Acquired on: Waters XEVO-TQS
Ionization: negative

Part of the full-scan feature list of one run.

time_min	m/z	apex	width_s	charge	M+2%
0.70	151.021	3.4e6	63	-	-
0.70	217.667	3.3e6	34	-	-
0.70	268.178	2.5e6	37	-	-
0.70	237.769	2.5e6	40	-	-
0.70	242.122	2.4e6	21	-	-
0.75	196.924	3.2e6	26	-	-
0.75	310.621	3.1e6	21	-	-
0.75	212.993	3.0e6	71	-	-
0.75	185.721	2.9e6	26	-	-
0.75	235.656	2.5e6	32	-	-
0.75	213.313	2.4e6	16	-	-
0.79	213.057	4.2e6	18	-	-
0.79	123.747	4.2e6	37	-	-
0.79	298.714	3.9e6	26	-	-
0.79	213.185	3.3e6	34	-	-
0.79	124.003	3.2e6	50	-	-
0.79	299.162	3.1e6	34	-	-
0.79	298.778	2.9e6	11	-	-
0.79	268.242	2.8e6	21	-	-
0.79	197.052	2.7e6	50	-	-
0.79	299.098	2.6e6	24	-	-
0.79	241.994	2.6e6	29	-	-
0.84	123.875	3.7e6	24	-	-
0.84	299.034	3.4e6	105	-	-
0.84	118.881	3.1e6	16	-	-
0.84	297.114	3.1e6	21	-	-
0.84	212.737	2.7e6	21	-	-
0.88	157.103	4.3e6	55	-	-
0.92	126.052	2.5e6	18	-	-
1.05	375.021	4.0e6	40	-	-
1.05	225.797	3.8e6	8	-	-
1.05	226.053	2.8e6	11	-	-
1.05	209.920	2.6e6	11	-	-
1.10	175.029	3.6e6	13	-	-
1.10	169.203	2.9e6	69	-	-
1.14	324.833	4.3e6	34	-	-
1.14	118.945	3.5e6	47	-	-
1.14	310.045	3.4e6	16	-	-
1.14	254.670	3.3e6	58	-	-
1.14	268.690	3.2e6	34	-	-
1.14	219.011	3.0e6	24	-	-
1.19	311.070	4.3e6	42	-	-
1.19	254.734	4.3e6	53	-	-
1.19	324.897	4.2e6	45	-	-
1.19	339.173	4.1e6	40	-	-
1.19	310.813	4.1e6	37	-	-
1.19	156.911	4.0e6	21	-	-
1.19	325.409	3.6e6	37	-	-
1.19	339.045	3.5e6	37	-	-
1.19	375.149	3.3e6	53	-	-
1.19	267.858	2.6e6	24	-	-
1.19	309.725	2.4e6	18	-	-
1.19	193.019	2.3e6	13	-	-
1.23	169.139	4.3e6	50	-	-
1.23	263.953	4.1e6	24	-	-
1.23	267.218	4.1e6	50	-	-
1.23	116.384	4.0e6	42	-	-
1.23	289.304	4.0e6	26	-	-
1.23	311.198	3.9e6	34	-	-
1.23	264.785	3.8e6	37	-	-
1.23	218.179	3.7e6	61	-	-
1.23	311.326	3.7e6	26	-	-
1.23	311.005	3.6e6	45	-	-
1.23	263.825	3.5e6	37	-	-
1.23	263.697	3.5e6	13	-	-
1.23	123.683	3.4e6	40	-	-
1.23	179.318	3.4e6	47	-	-
1.23	292.825	3.3e6	34	-	-
1.23	265.041	3.2e6	29	-	-
1.23	289.368	3.2e6	11	-	-
1.23	374.765	2.8e6	16	-	-
1.23	172.852	2.8e6	47	-	-
1.23	299.162	2.7e6	21	-	-
1.23	289.816	2.6e6	21	-	-
1.23	197.116	2.4e6	16	-	-
1.23	235.464	2.4e6	29	-	-
1.27	267.282	4.2e6	50	-	-
1.27	231.559	4.1e6	37	-	-
1.27	231.815	4.1e6	47	-	-
1.27	263.889	4.1e6	29	-	-
1.27	324.961	3.9e6	40	-	-
1.27	309.981	3.8e6	18	-	-
1.27	158.447	3.8e6	26	-	-
1.27	339.109	3.5e6	40	-	-
1.27	157.167	3.4e6	34	-	-
1.27	118.881	3.1e6	50	-	-
1.27	156.975	3.1e6	29	-	-
1.27	310.685	3.1e6	21	-	-
1.27	263.633	3.0e6	34	-	-
1.27	236.361	2.9e6	18	-	-
1.27	175.221	2.9e6	29	-	-
1.27	291.608	2.8e6	16	-	-
1.27	267.922	2.8e6	16	-	-
1.27	239.113	2.7e6	13	-	-
1.27	291.736	2.4e6	16	-	-
1.32	157.039	4.3e6	29	-	-
1.32	325.153	4.3e6	37	-	-
1.32	267.410	3.9e6	42	-	-
1.32	293.209	3.8e6	26	-	-
1.32	269.202	3.5e6	13	-	-
